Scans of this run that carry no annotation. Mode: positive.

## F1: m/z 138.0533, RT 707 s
10-100%: 91.045; 92.042; 93.047; 120.042 | 0-10%: 121.052

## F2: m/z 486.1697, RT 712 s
10-100%: 285.096; 313.097; 331.105; 349.117; 350.121; 486.166 | 0-10%: 120.043; 269.107; 270.104; 284.095; 287.116; 289.097; 299.081; 312.096; 314.102; 332.110; 468.156; 484.167

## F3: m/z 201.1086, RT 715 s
10-100%: 91.042; 103.054; 104.045; 105.059; 107.041; 115.052; 117.052; 118.036; 119.041; 120.040; 121.037; 123.082; 128.064; 133.049; 140.041; 143.056; 144.041; 185.071

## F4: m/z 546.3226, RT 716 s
10-100%: 546.320 | 0-10%: 107.075; 262.155; 266.106; 267.121; 268.144; 280.128; 282.141; 404.223; 430.242; 431.236; 472.281; 473.289; 528.305; 529.314; 530.319; 531.328; 544.191

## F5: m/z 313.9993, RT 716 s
10-100%: 103.050; 104.044; 105.057; 117.064; 118.064; 121.065; 132.037; 167.127; 266.090; 268.090; 269.115; 284.107; 285.195; 285.998; 286.161; 295.126; 298.111; 312.125

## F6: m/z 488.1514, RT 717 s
10-100%: 283.078; 289.092; 305.086; 313.094; 333.084; 349.120; 350.118; 351.106; 452.122; 453.128; 455.143; 470.135; 471.133; 486.162; 488.146 | 0-10%: 315.072; 331.108; 334.096

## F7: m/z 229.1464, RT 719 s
10-100%: 95.055; 107.048; 121.073; 122.080; 123.087 | 0-10%: 94.063; 96.059; 108.056; 124.087

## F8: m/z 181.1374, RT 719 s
10-100%: 94.021; 97.074; 98.982; 105.038; 106.085; 107.064; 108.054; 109.068; 111.052; 120.037; 121.070; 123.086; 124.008; 136.017; 141.050; 151.081; 152.097; 163.087

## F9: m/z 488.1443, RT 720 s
10-100%: 283.112; 301.097; 305.125; 316.093; 331.104; 333.085; 349.110; 350.123; 351.099; 424.135; 428.128; 452.136; 453.123; 455.146; 456.151; 470.139; 471.149; 486.173

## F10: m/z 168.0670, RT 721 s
10-100%: 94.059; 96.037; 120.038; 122.056; 123.057; 126.053; 127.052; 150.059; 168.066 | 0-10%: 93.041; 95.056; 105.047; 108.037; 109.070; 115.059; 124.063; 139.122; 142.043

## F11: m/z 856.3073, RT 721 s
10-100%: 333.129; 334.125; 776.288; 777.294; 778.289; 779.304; 820.268; 821.286; 822.296 | 0-10%: 278.116; 304.167; 347.128; 348.166; 391.157; 557.238; 559.247; 597.246; 640.260

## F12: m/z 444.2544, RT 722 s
10-100%: 353.247; 371.257; 444.256 | 0-10%: 105.061; 128.052; 290.072; 310.147; 311.202; 354.251; 372.256; 407.141; 411.127; 412.131; 425.148; 426.121; 427.131; 442.139; 442.253

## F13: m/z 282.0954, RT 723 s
10-100%: 91.043; 103.015; 104.046; 105.029; 117.047; 118.061; 119.060; 128.051; 146.058; 147.067; 263.076; 264.087; 266.120; 282.098 | 0-10%: 92.017; 116.054; 120.044; 164.025

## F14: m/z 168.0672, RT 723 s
10-100%: 93.048; 94.053; 96.038; 97.040; 98.060; 122.060; 123.065; 126.051; 150.055 | 0-10%: 105.062; 108.040; 110.010; 110.063; 111.028; 112.043; 127.049; 140.130; 142.043

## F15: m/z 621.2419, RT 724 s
10-100%: 621.236 | 0-10%: 112.107; 129.138; 137.024; 252.071; 264.066; 265.073; 282.076; 282.177; 321.123; 322.130; 340.062; 341.065; 397.120; 418.195; 485.215; 504.181; 619.200

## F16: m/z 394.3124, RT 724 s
10-100%: 379.286; 394.310 | 0-10%: 98.090; 350.264; 351.293; 378.278; 380.289; 381.297

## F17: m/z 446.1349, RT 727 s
10-100%: 263.080; 281.090; 291.076; 444.244; 446.133 | 0-10%: 120.043; 132.051; 264.085; 273.062; 292.078; 309.091; 313.066; 335.107; 410.120; 411.119; 412.143; 428.136; 429.133

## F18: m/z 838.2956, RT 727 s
10-100%: 377.112; 820.287; 821.287; 822.285 | 0-10%: 277.112; 278.115; 333.113; 334.127; 348.191; 378.109; 414.142; 415.153; 823.317

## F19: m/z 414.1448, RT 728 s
10-100%: 277.095; 278.104; 279.107; 285.085; 414.145 | 0-10%: 98.091; 267.078

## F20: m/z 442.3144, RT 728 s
10-100%: 120.040; 353.245; 354.253; 371.257; 372.254; 389.258; 411.133; 412.145; 440.186 | 0-10%: 105.059; 288.108; 290.083; 320.122; 335.098; 393.119; 422.144; 423.136; 427.161

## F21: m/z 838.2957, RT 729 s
10-100%: 348.194; 820.282; 821.283; 822.284 | 0-10%: 277.117; 278.116; 334.121; 377.114; 378.120; 685.259; 823.298

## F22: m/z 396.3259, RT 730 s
10-100%: 394.310; 396.326 | 0-10%: 91.047; 98.090; 105.063; 107.085; 265.101; 325.278; 333.124; 352.268; 366.297; 377.139; 378.172; 378.302; 379.286; 380.127; 380.290; 381.298

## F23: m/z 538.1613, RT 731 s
10-100%: 339.112; 340.118; 538.161 | 0-10%: 263.081; 311.118; 312.122; 313.123; 337.094; 338.103; 341.123; 355.109; 357.124; 384.109; 401.108; 520.163; 521.180; 536.189

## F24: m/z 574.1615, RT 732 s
10-100%: 574.163 | 0-10%: 95.005; 120.037; 301.098; 309.096; 345.083; 346.118; 349.106; 365.103; 374.121; 389.083; 413.122; 414.110; 457.100; 555.190; 556.155; 557.305; 572.194

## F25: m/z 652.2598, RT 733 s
10-100%: 418.196; 516.246; 606.266; 652.257 | 0-10%: 137.021; 277.108; 282.184; 287.015; 330.140; 393.214; 419.195; 517.247; 529.232; 530.230; 607.243; 637.240; 649.215; 650.255

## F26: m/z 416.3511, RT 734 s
10-100%: 91.047; 278.106; 281.123; 397.178; 414.334; 416.349 | 0-10%: 92.055; 98.092; 271.142; 277.094; 279.106; 282.132; 301.094; 314.091; 398.177; 398.343; 399.171; 414.157

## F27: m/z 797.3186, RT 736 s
10-100%: 282.177; 310.070; 338.172; 367.126; 474.178; 475.188; 591.241; 592.250; 680.249; 797.310 | 0-10%: 323.144; 368.139; 411.239; 455.235; 547.259; 548.248; 593.257; 681.263

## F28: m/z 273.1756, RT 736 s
10-100%: 95.047; 107.046; 120.043; 123.042 | 0-10%: 91.050; 92.044; 105.039; 108.051; 109.094; 127.111

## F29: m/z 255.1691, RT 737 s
10-100%: 91.045; 93.062; 95.074; 97.055; 99.029; 105.031; 107.060; 108.046; 109.103; 113.051; 120.062; 123.049; 125.039; 128.055; 129.050; 141.124; 142.166; 155.058

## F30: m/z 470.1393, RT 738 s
10-100%: 331.106; 432.132; 450.143; 451.149; 452.126; 468.153 | 0-10%: 120.041; 146.024; 261.100; 263.082; 287.081; 313.096; 315.077; 433.137; 453.124

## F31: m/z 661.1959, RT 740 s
10-100%: 389.145; 659.246; 661.196 | 0-10%: 295.143; 295.988; 318.176; 319.108; 360.131; 366.147; 367.098; 377.107; 388.091; 390.165; 413.147; 434.157; 525.168; 628.230; 646.202

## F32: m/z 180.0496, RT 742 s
10-100%: 89.036; 91.045; 97.009; 100.068; 102.039; 103.048; 104.037; 107.046; 109.013; 110.014; 115.042; 117.064; 120.040; 121.069; 123.024; 146.055; 164.015; 180.046

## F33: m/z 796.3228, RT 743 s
10-100%: 282.184; 321.128; 343.147; 351.086; 367.140; 452.128; 469.243; 470.137; 471.114; 474.189; 475.165; 591.239; 592.238; 680.255; 681.275; 778.311; 779.314; 780.343

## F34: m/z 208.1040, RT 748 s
10-100%: 105.031; 132.043; 133.046 | 0-10%: 104.048; 130.063; 150.055

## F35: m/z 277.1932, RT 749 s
10-100%: 104.048; 147.054; 277.189 | 0-10%: 91.046; 102.032; 105.044; 109.096; 113.029; 119.052; 120.042; 121.035; 129.045; 130.030; 130.160; 131.049; 203.115; 259.188; 260.188

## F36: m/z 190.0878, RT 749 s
10-100%: 91.047; 93.051; 94.061; 95.008; 98.059; 103.045; 104.046; 107.057; 110.060; 114.101; 115.058; 117.048; 118.065; 129.034; 130.059; 131.089; 146.085; 183.226

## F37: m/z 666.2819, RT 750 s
10-100%: 418.197; 419.200 | 0-10%: 282.176; 420.197; 543.251

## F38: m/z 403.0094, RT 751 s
10-100%: 299.981; 357.003; 358.007; 358.999 | 0-10%: 281.968; 385.002

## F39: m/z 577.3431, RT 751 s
10-100%: 110.069; 122.068; 123.070; 124.080; 277.214; 281.101; 282.115; 283.125; 559.327; 560.329; 575.186 | 0-10%: 132.043; 265.108; 275.102; 423.145; 561.322; 562.318

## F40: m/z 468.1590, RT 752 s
10-100%: 432.134; 450.144; 451.146; 468.155 | 0-10%: 120.043; 261.101; 263.081; 313.096; 315.077; 331.110; 433.140; 452.144

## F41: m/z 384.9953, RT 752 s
10-100%: 112.072; 117.089; 120.041; 267.106; 282.099; 286.200; 297.097; 347.097; 348.169; 352.143; 365.182; 366.132; 367.095; 367.265; 368.113; 368.281; 369.137; 383.168

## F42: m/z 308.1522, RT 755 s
10-100%: 101.052; 115.052; 130.068; 258.108; 263.091; 264.091; 271.079; 281.108; 290.140; 291.114; 292.118; 293.047; 308.151 | 0-10%: 91.044; 94.024; 103.070; 105.016; 289.104

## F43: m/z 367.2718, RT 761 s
10-100%: 115.051; 120.048; 263.075; 289.082; 291.078; 307.114; 309.086; 320.110; 321.121; 322.131; 331.087; 347.141; 348.111; 349.117; 350.128; 351.132; 352.082; 365.150

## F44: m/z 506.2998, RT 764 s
10-100%: 294.070; 309.096; 351.113; 354.231; 371.113; 372.121; 390.241; 452.273; 459.124; 470.287; 471.291; 486.173; 488.308; 489.318; 490.145; 490.287; 504.168; 504.295

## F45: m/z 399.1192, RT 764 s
10-100%: 115.051; 120.043; 142.069; 146.067; 262.073; 263.077; 278.110; 305.093; 327.083; 363.103; 379.133; 380.126; 381.098; 381.311; 396.323; 397.327 | 0-10%: 282.131; 336.112

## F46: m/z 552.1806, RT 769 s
10-100%: 353.128; 354.135; 552.173 | 0-10%: 277.092; 278.100; 325.130; 327.139; 339.117; 351.116; 355.138; 369.146; 371.134; 372.137; 398.127; 415.129; 549.326; 550.172; 550.336

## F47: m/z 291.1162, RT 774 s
10-100%: 103.048; 105.060; 115.050; 116.046; 117.058; 132.074; 247.091; 263.119; 273.101; 274.105; 276.088 | 0-10%: 91.046; 104.046; 120.044; 248.089; 255.097; 271.083; 272.100

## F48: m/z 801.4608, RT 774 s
10-100%: 347.198; 365.211; 366.211; 383.224; 384.226; 401.231; 402.232 | 0-10%: 305.187; 329.197; 348.201; 367.209; 403.229

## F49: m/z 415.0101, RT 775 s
10-100%: 212.879; 265.087; 270.115; 273.080; 275.183; 277.088; 278.089; 280.115; 291.108; 321.956; 351.170; 358.145; 361.116; 380.136; 398.158; 399.137; 413.173; 413.321

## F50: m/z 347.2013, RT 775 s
10-100%: 134.060; 269.963; 270.970; 274.097; 275.198; 284.152; 287.984; 288.992; 289.976; 299.005; 299.125; 303.137; 328.161; 345.004 | 0-10%: 103.054; 125.075; 301.018; 330.134

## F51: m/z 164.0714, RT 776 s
10-100%: 103.053; 105.064; 106.071; 107.001; 109.989; 118.022; 120.074; 137.042 | 0-10%: 105.976; 119.932

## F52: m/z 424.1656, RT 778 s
10-100%: 287.122; 325.247; 335.234; 353.243; 371.257; 389.268; 406.146; 407.279; 422.197; 424.161 | 0-10%: 105.062; 120.041; 278.100; 354.259; 372.261; 388.123; 390.281; 405.112

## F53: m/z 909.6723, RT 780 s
10-100%: 398.341; 399.344; 400.347 | 0-10%: 401.354

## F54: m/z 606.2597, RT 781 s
10-100%: 470.237; 606.255 | 0-10%: 98.088; 106.026; 112.106; 129.136; 137.023; 273.176; 290.196; 317.196; 398.336; 418.195; 419.196; 426.219; 453.209; 471.238; 472.240; 562.236

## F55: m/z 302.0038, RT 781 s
10-100%: 255.991; 256.993; 257.989; 302.000 | 0-10%: 284.020

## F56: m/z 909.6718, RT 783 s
10-100%: 398.341; 399.343; 400.346 | 0-10%: 401.348

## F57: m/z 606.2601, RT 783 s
10-100%: 470.237; 606.256 | 0-10%: 98.088; 106.025; 112.108; 137.022; 155.118; 161.071; 273.169; 290.195; 317.196; 398.344; 418.188; 454.220; 471.242; 472.248; 562.229; 563.227

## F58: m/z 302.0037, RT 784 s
10-100%: 255.992; 256.996; 257.985; 302.003 | 0-10%: 120.048; 283.997

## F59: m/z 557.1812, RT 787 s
10-100%: 265.099; 275.078; 418.169; 557.184 | 0-10%: 277.096; 281.131; 282.127; 283.107; 298.151; 359.121; 360.096; 378.140; 419.168; 420.165; 421.133; 540.178; 554.206; 555.244

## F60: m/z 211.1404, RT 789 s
10-100%: 93.054; 97.068; 98.055; 104.045; 105.025; 106.048; 110.020; 114.089; 115.052; 116.048; 119.069; 121.989; 122.072; 123.031; 131.071; 132.045; 137.056; 154.084

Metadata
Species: Bacillus velezensis
MS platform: micrOTOF-Q II
Preparation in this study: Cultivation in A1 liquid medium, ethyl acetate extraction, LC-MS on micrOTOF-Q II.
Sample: extract: ethyl acetate; medium: A1 liquid medium; material: culture extract
Project: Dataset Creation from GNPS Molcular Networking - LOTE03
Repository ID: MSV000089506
